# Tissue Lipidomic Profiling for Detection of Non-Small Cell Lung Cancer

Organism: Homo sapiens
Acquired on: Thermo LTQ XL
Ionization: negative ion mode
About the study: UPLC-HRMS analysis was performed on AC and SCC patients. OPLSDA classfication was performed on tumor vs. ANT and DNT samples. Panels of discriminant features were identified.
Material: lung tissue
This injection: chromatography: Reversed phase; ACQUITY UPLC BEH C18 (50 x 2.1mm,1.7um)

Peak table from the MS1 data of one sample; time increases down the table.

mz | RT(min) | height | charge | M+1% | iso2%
205.0348 | 8.97 | 7.5e4 | - | - | -
714.5363 | 8.97 | 5.4e4 | - | - | -
163.0139 | 8.99 | 7.9e4 | - | - | -
851.5656 | 8.99 | 5.4e4 | - | - | -
789.6133 | 9.01 | 2.4e5 | - | - | -
878.5924 | 9.01 | 6.2e4 | - | - | -
997.6454 | 9.01 | 5.4e4 | - | - | -
278.0565 | 9.03 | 1.1e5 | - | - | -
881.6114 | 9.03 | 7.1e4 | - | - | -
143.0702 | 9.03 | 6.7e4 | - | - | -
239.0572 | 9.03 | 6.0e4 | - | - | -
1093.6652 | 9.03 | 5.3e4 | - | - | -
958.6297 | 9.05 | 4.6e5 | 1 | 57 | 22
713.5332 | 9.05 | 2.0e5 | - | - | -
857.5217 | 9.05 | 5.3e4 | - | - | -
924.6211 | 9.07 | 1.7e5 | 1 | 58 | -
210.0413 | 9.07 | 5.8e4 | - | - | -
801.6136 | 9.07 | 5.8e4 | - | - | -
274.0734 | 9.07 | 5.8e4 | - | - | -
818.5928 | 9.09 | 6.7e5 | 1 | 47 | 17
1084.6557 | 9.09 | 1.1e5 | 1 | 65 | -
783.5665 | 9.09 | 1.0e5 | 1 | 38 | -
841.6465 | 9.11 | 2.7e5 | 1 | 56 | 21
280.0924 | 9.11 | 1.3e5 | - | - | -
1066.6886 | 9.11 | 6.4e4 | - | - | -
115.0023 | 9.12 | 5.3e4 | - | - | -
840.5753 | 9.14 | 3.4e5 | 1 | 54 | -
269.2122 | 9.14 | 6.1e4 | - | - | -
125.8990 | 9.16 | 6.4e4 | - | - | -
801.5654 | 9.18 | 7.0e4 | - | - | -
221.0242 | 9.18 | 5.3e4 | - | - | -
248.0822 | 9.18 | 5.2e4 | - | - | -
815.6296 | 9.20 | 8.4e4 | - | - | -
883.6273 | 9.20 | 6.6e4 | - | - | -
842.5848 | 9.22 | 7.5e4 | - | - | -
873.6716 | 9.24 | 1.4e5 | - | - | -
904.5923 | 9.24 | 5.4e4 | - | - | -
192.0305 | 9.24 | 5.4e4 | - | - | -
1026.6559 | 9.26 | 1.3e5 | - | - | -
906.6060 | 9.26 | 5.2e4 | - | - | -
